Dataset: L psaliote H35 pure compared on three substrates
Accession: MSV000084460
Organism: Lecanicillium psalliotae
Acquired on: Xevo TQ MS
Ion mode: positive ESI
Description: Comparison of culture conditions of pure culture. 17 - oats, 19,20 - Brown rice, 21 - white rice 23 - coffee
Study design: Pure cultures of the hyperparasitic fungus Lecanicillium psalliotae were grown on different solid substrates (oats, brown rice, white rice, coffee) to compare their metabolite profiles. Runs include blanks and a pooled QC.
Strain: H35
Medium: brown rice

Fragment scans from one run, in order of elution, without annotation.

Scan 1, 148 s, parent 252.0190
**dominant (above 50% of base peak)** 162.079,206.103,236.054
**major (15-50%)** 152.057,192.052,192.068,205.072,211.014,214.008,220.060,234.064
**minor (4-15%)** 133.047,144.013,164.033,168.948,188.056,193.046,196.216,205.013,210.038,211.990,212.041,212.056,214.029,233.039,236.027,237.058,238.071

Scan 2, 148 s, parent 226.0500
**dominant (above 50% of base peak)** 208.097
**major (15-50%)** 165.042,178.048,193.049,193.073
**minor (4-15%)** 87.006,142.907,146.985,151.041,152.140,167.054,170.045,183.933,184.057,189.027,192.062,197.006,199.076,207.031,209.097,209.109,211.016
**trace (below 4%)** 121.022,123.041,167.030,182.078,194.075,211.063

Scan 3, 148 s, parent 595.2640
**dominant (above 50% of base peak)** 463.193
**major (15-50%)** 346.113,363.140,445.184,464.197,495.182,577.226
**minor (4-15%)** 222.098,320.134,364.145,402.177,420.197,445.163,446.187,478.158,496.182,497.138,552.232
**trace (below 4%)** 136.061,265.016,427.173,578.217

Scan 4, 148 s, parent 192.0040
**dominant (above 50% of base peak)** 177.090
**major (15-50%)** 105.064,107.060,149.052,152.004,153.009,154.012,160.056,164.071,177.042,177.056
**minor (4-15%)** 119.034,132.044,135.064,140.028,146.065,148.039,151.056,153.031,162.039,162.057,170.015,176.070,177.012,178.072,178.094,179.057,180.182

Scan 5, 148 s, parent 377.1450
**dominant (above 50% of base peak)** 166.052,263.106,303.111
**major (15-50%)** 199.109,206.105,250.106,264.112,279.138,280.114,319.129,335.086,337.021,338.001
**minor (4-15%)** 74.023,203.094,261.086,263.005,265.111,278.106,288.022,291.003,296.967,309.032,318.113,319.001,339.017,361.095,362.076

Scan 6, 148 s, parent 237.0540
**dominant (above 50% of base peak)** 177.088
**major (15-50%)** 151.073,195.098,219.099
**minor (4-15%)** 134.046,178.092,220.061
**trace (below 4%)** 152.055

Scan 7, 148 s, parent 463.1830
**dominant (above 50% of base peak)** 136.062,363.136,463.188
**major (15-50%)** 135.049,140.076,167.037,198.010,208.023,222.096,244.083,248.091,248.102,293.101,304.973,321.017,322.019,327.072,333.113,346.111,348.116,364.154,365.143,380.144,405.055,417.036,445.180,445.201,448.142

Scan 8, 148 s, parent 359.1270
**dominant (above 50% of base peak)** 242.078,259.106
**major (15-50%)** 243.084,316.155,321.011,321.030
**minor (4-15%)** 110.096,158.058,202.072,205.104,228.087,229.095,239.080,244.109,245.108,260.112,277.011,293.026,296.982,300.105,314.107,316.095,317.023,318.997,319.036,322.026,341.151,341.173

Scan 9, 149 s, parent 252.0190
**dominant (above 50% of base peak)** 95.053,152.066,162.077,166.048,194.086,206.103,210.050,220.057,223.073,234.040,234.104,236.048
**major (15-50%)** 129.968,140.117,152.057,180.067,192.044,193.068,193.091,194.077,195.062,204.063,205.070,208.088,217.026,217.085,218.005,218.093

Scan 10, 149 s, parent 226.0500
**dominant (above 50% of base peak)** 208.096
**major (15-50%)** 165.043,178.051,192.101,193.072
**minor (4-15%)** 166.051,166.087,167.056,179.052,182.081,184.057,194.073,209.101,210.110
**trace (below 4%)** 136.077,164.031,192.064,193.048

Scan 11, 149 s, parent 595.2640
**dominant (above 50% of base peak)** 463.194
**major (15-50%)** 363.141,445.183,464.199,495.183
**minor (4-15%)** 136.062,222.099,320.132,346.106,346.123,364.141,427.178,452.172,478.166,496.185,552.228,577.227
**trace (below 4%)** 162.039,420.183,420.202,465.165,465.201,553.234,578.226

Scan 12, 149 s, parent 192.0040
**dominant (above 50% of base peak)** 136.078,177.042,177.089,178.049
**major (15-50%)** 134.054,146.063,163.064,165.042,176.070
**minor (4-15%)** 91.052,107.072,117.057,121.049,122.060,149.026,150.065,152.069,162.041,163.043,164.010,164.033,166.050,173.030,173.040,173.081,177.067,178.157,190.085

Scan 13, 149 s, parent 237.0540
**dominant (above 50% of base peak)** 177.088
**major (15-50%)** 151.074,178.090,195.100,220.061
**minor (4-15%)** 87.043,152.059,197.000,219.098
**trace (below 4%)** 218.004,223.026

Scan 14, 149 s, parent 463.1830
**dominant (above 50% of base peak)** 136.057,136.066,222.099,312.066,346.116,363.137,445.182
**major (15-50%)** 109.064,152.059,206.091,234.958,243.013,248.086,258.060,281.995,290.075,292.104,331.145,334.151,364.153,372.066,380.133,421.049,444.172,448.123,448.160,448.315,449.147

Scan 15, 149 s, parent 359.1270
**dominant (above 50% of base peak)** 242.080,259.106
**major (15-50%)** 102.091,229.094,243.083,243.102,245.108,321.018,327.153,341.171
**minor (4-15%)** 123.114,209.059,216.068,228.093,239.083,245.121,246.106,278.963,298.157,300.092,301.101,316.149,316.166,317.036,317.155,322.015,323.163,341.120

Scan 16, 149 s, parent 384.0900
**dominant (above 50% of base peak)** 252.073
**major (15-50%)** 127.036,222.103,225.033,252.112,253.080,291.007,345.010,368.154
**minor (4-15%)** 136.063,190.084,194.079,213.038,228.068,238.021,244.080,253.296,254.077,275.039,309.024,337.090,345.025,345.975,348.051,353.052,360.127,365.062,370.134

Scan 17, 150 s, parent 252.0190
**dominant (above 50% of base peak)** 162.077,180.061,206.082,208.095,216.024,236.055
**major (15-50%)** 134.060,148.045,152.070,154.046,166.044,182.995,198.025,206.104,210.032,211.017,220.057,224.052,234.040,234.055,235.070,235.087,236.011,236.035,236.093,238.054,238.106,239.060

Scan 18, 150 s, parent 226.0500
**dominant (above 50% of base peak)** 208.096
**major (15-50%)** 166.087,178.049,192.102,193.072
**minor (4-15%)** 136.078,148.079,165.042,179.050,182.081,192.062,193.048,194.078,207.025,209.102,210.111
**trace (below 4%)** 184.057,186.001

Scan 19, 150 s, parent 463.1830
**dominant (above 50% of base peak)** 136.062
**major (15-50%)** 140.073,174.045,258.984,292.102,303.128,331.155,332.168,346.112,363.139,365.141,380.134,419.049,420.067,445.171,445.190
**minor (4-15%)** 150.094,152.057,202.041,222.097,248.092,275.120,320.128,321.019,364.998,419.069,422.149,435.151

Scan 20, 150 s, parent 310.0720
**dominant (above 50% of base peak)** 136.062
**major (15-50%)** 180.087
**minor (4-15%)** 119.036,137.064,270.052,270.063
**trace (below 4%)** 225.032

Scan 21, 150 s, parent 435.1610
**dominant (above 50% of base peak)** 290.118,318.101,321.016
**major (15-50%)** 136.063,137.062,195.065,230.097,262.130,272.105,302.088,335.119,335.143,377.005,392.169
**minor (4-15%)** 124.041,140.064,159.077,233.095,291.119,303.003,304.141,334.142,374.157,374.183,375.164,417.166,417.221,419.056

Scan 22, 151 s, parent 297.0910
**dominant (above 50% of base peak)** 122.071,139.097
**major (15-50%)** 131.053,167.093,256.048,267.128
**minor (4-15%)** 70.066,81.047,123.078,136.061,140.102,164.076,166.055,196.064,239.134,252.116,255.052,256.035,266.101,269.139,278.100,280.080,280.114
**trace (below 4%)** 150.071,160.078,228.088,254.056,257.027

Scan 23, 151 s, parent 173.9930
**dominant (above 50% of base peak)** 130.064,146.062,158.067
**major (15-50%)** 106.991,109.051,110.037,114.011,119.028,121.090,128.051,132.049,133.052,135.051,146.041,147.044,148.072,151.060,156.037,156.096,158.051,159.064,160.052,171.039
**minor (4-15%)** 107.048,131.073,146.094,148.031,150.037

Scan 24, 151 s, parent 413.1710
**dominant (above 50% of base peak)** 228.082,288.102,398.188
**major (15-50%)** 109.062,248.093,268.040,270.055,270.092,274.108,290.117,313.120,396.128,397.183
**minor (4-15%)** 166.050,188.034,192.056,230.103,257.083,284.077,287.074,289.106,295.083,333.983,336.068,352.133,355.145,395.135,397.204

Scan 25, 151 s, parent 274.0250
**dominant (above 50% of base peak)** 166.048,212.087,230.091,230.104,256.075
**major (15-50%)** 130.987,140.069,142.011,144.020,146.071,152.074,160.051,161.030,172.021,184.052,185.076,187.011,191.033,194.074,212.077,228.082,240.079,248.111,255.093
**minor (4-15%)** 135.042,180.060,248.131,258.082

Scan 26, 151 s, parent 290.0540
**dominant (above 50% of base peak)** 206.048,230.093,230.109,244.057,248.056,254.098,262.073,272.099,290.057
**major (15-50%)** 84.045,119.045,136.049,136.064,200.064,207.969,208.950,209.099,216.065,228.082,234.033,245.043,248.041,252.051,260.100,263.066,271.104,274.083,275.053

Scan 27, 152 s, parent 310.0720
**dominant (above 50% of base peak)** 136.062
**major (15-50%)** 180.089
**minor (4-15%)** 137.064,238.049
**trace (below 4%)** 162.074,250.058

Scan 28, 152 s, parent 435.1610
**dominant (above 50% of base peak)** 290.116
**major (15-50%)** 136.063,228.080,230.095,262.130,272.109,288.103,289.104,321.028,333.198,335.122,377.011,416.205,417.211
**minor (4-15%)** 140.073,186.031,188.131,229.085,304.129,305.136,317.098,317.115,321.013,332.182,334.144,391.185,398.192,399.202

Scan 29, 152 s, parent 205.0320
**dominant (above 50% of base peak)** 104.106,186.112,188.126
**major (15-50%)** 130.085,131.092,160.041,161.061,164.062,165.049,187.116,188.034,190.082,191.058
**minor (4-15%)** 69.072,100.042,102.056,139.061,149.050,162.070,162.083,164.050,165.016,178.053,181.074,186.074,190.049,191.032,193.072

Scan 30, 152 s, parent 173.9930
**dominant (above 50% of base peak)** 130.061,146.060,148.075
**major (15-50%)** 114.014,119.046,121.052,130.073,147.071,148.041,149.068,157.059,158.054,159.064,160.039
**minor (4-15%)** 97.028,105.039,107.046,114.994,120.044,131.066,132.083,134.049,144.042,146.076,156.023,159.044,160.051,161.076

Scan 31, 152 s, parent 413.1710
**dominant (above 50% of base peak)** 140.068,140.076,166.051,216.108,228.081,248.098,270.086,274.108,288.111,313.164,315.181,327.098,333.979,395.139,398.100,398.192
**major (15-50%)** 109.065,201.090,228.105,236.091,239.089,256.062,288.096,311.114,315.081,318.063,350.105,367.044

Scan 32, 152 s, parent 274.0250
**dominant (above 50% of base peak)** 166.047,184.057,234.031,235.016,256.074
**major (15-50%)** 91.057,109.069,116.079,154.034,162.053,190.046,190.983,192.976,193.966,193.989,200.153,212.085,228.077,229.056,232.001,232.059,232.094,233.058,236.014,255.061,257.075,259.078,260.111

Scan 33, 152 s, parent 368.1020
**dominant (above 50% of base peak)** 222.095,350.121
**major (15-50%)** 136.067,162.077,268.082,288.092,321.018,328.004,330.012,351.128,352.108,352.128,353.080
**minor (4-15%)** 91.051,150.055,180.069,204.095,223.097,236.080,238.143,267.133,304.130,321.081,322.041,325.079,329.002,349.015,351.155

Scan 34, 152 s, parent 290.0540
**dominant (above 50% of base peak)** 206.040,250.028
**major (15-50%)** 252.045,272.087
**minor (4-15%)** 82.034,125.068,150.057,151.034,175.040,178.044,191.080,199.062,207.034,207.051,218.048,224.050,235.083,243.117,244.065,248.024,248.052,254.045,260.113,262.071,272.033,272.056,274.092,276.996

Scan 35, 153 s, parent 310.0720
**dominant (above 50% of base peak)** 136.062,180.088
**major (15-50%)** 140.072,166.047,210.076,248.096,292.040
**minor (4-15%)** 137.062,164.068,177.105,180.064,181.089,216.067,220.129,238.058,239.014,248.049,248.084,264.040,264.061,267.131,274.072,274.106,291.075,292.116,293.045,294.049,294.102

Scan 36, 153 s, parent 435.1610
**dominant (above 50% of base peak)** 393.066
**major (15-50%)** 335.123,411.078
**minor (4-15%)** 228.076,228.087,262.129,317.112,334.127,334.143,349.073,389.128,391.184
**trace (below 4%)** 123.056,335.150,365.067,395.078,421.061

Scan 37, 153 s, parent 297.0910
**dominant (above 50% of base peak)** 264.085,278.023
**major (15-50%)** 226.108,234.033,234.077,279.028,280.122,297.087
**minor (4-15%)** 160.077,162.058,188.989,216.984,230.055,235.036,236.087,252.040,258.064,260.014,265.087,272.108,278.094,280.038,280.107,281.075,281.116,282.116,283.036,283.126

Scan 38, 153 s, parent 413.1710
**dominant (above 50% of base peak)** 369.071,394.065
**major (15-50%)** 140.070,162.049,166.052,250.032,258.050,266.101,314.044,325.130,348.052,353.061,367.092,368.091,369.052,370.064,371.072,372.037,387.078,395.065,395.091,395.122,395.179,397.052
**minor (4-15%)** 152.162,332.011,394.091,399.190

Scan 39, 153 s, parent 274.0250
**dominant (above 50% of base peak)** 109.067,148.076,164.084,166.054,230.075,234.035,249.052,258.072
**major (15-50%)** 117.059,128.062,135.042,136.047,166.042,178.062,191.030,192.066,207.125,208.096,227.082,229.095,231.074,232.082,233.983,235.998,236.047,237.029,246.103,256.090

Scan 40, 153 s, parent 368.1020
**dominant (above 50% of base peak)** 268.080,350.122
**major (15-50%)** 180.064,222.097,349.077
**minor (4-15%)** 162.077,176.067,192.070,236.115,239.056,251.054,269.088,269.130,271.110,288.080,307.122,313.098,321.084,325.078,326.167,337.099,337.150,343.087,350.084,351.070,351.105,351.129,351.169

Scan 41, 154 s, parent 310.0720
**dominant (above 50% of base peak)** 136.062
**major (15-50%)** 180.088,205.103,210.075,248.090
**minor (4-15%)** 137.066,152.063,153.074,154.086,163.063,164.033,164.070,165.068,166.052,181.095,207.044,207.082,221.126,245.128,248.056,263.141,266.133,267.140,270.048,291.131,292.071,292.111,294.100

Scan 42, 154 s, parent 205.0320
**dominant (above 50% of base peak)** 162.055
**major (15-50%)** 144.046,189.060
**minor (4-15%)** 136.083,140.072,148.050,150.055,160.043,160.079,161.028,163.063,163.081,164.058,164.073,174.074,176.070,177.055,178.060,178.089,186.083,187.072,188.037,188.072,191.061,191.128,193.073
**trace (below 4%)** 79.056,159.051

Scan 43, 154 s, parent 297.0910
**dominant (above 50% of base peak)** 164.093,234.034,278.023
**major (15-50%)** 165.100,232.016,278.046,278.068,278.103,279.026,282.092,282.132
**minor (4-15%)** 182.039,186.031,188.987,204.029,220.092,232.048,235.037,237.285,240.077,250.041,264.081,265.033,271.076,272.118,279.088,280.107,280.122

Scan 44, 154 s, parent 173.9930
**dominant (above 50% of base peak)** 158.061,160.046
**major (15-50%)** 95.038,98.054,98.061,99.064,116.062,118.043,119.038,127.038,128.055,130.062,131.074,132.082,133.048,136.062,145.074,146.056,146.066,147.079,149.025,150.084,160.076,162.075,170.030
**minor (4-15%)** 113.016,156.080,172.041

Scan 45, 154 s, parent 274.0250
**dominant (above 50% of base peak)** 109.068,134.062,166.047,191.033,195.972,214.050,214.062,226.069,232.105,234.036,235.995,256.067
**major (15-50%)** 82.069,175.020,186.072,188.994,191.045,192.029,192.956,193.995,231.071,232.028,233.092,233.988,236.999,256.099,257.005,259.018

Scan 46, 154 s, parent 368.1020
**dominant (above 50% of base peak)** 237.108,268.079,350.117
**minor (4-15%)** 123.043,141.056,163.074,167.067,177.079,177.090,185.080,192.059,219.100,225.037,238.108,240.083,254.081,255.107,269.082,321.023,325.080,325.137,333.139,349.070,350.099,351.139,351.150,352.108,354.051

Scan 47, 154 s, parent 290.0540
**dominant (above 50% of base peak)** 206.041,250.026
**major (15-50%)** 193.043,234.034,248.051,250.045,251.036,252.044,262.071,268.042,272.054,272.092,274.097,274.111
**minor (4-15%)** 80.050,123.042,136.067,178.048,192.062,205.011,207.031,232.016,234.074,244.068,245.047,246.067,247.116,278.000

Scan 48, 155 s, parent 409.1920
**dominant (above 50% of base peak)** 409.197
**major (15-50%)** 278.123,377.173
**minor (4-15%)** 236.110,246.098
**trace (below 4%)** 100.077,112.082,140.073,213.011,218.071,250.102,250.114,276.145,278.101,279.110,279.129,280.116,292.115,312.143,349.174,352.168,370.134,378.169,391.197,392.205,393.206,395.147,395.186

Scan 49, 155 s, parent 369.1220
**dominant (above 50% of base peak)** 237.109
**major (15-50%)** 177.088
**minor (4-15%)** 195.098,219.097,238.111,268.078

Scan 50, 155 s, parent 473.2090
**dominant (above 50% of base peak)** 473.214
**minor (4-15%)** 244.120,327.116,328.102,344.096,441.188
**trace (below 4%)** 112.034,183.060,218.047,245.124,250.099,263.107,263.992,284.115,328.133,339.164,340.123,341.132,342.082,342.122,344.135,363.149,427.107,431.107,443.196,455.124,457.126,459.208

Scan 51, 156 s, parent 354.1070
**dominant (above 50% of base peak)** 180.088
**minor (4-15%)** 162.077,181.090
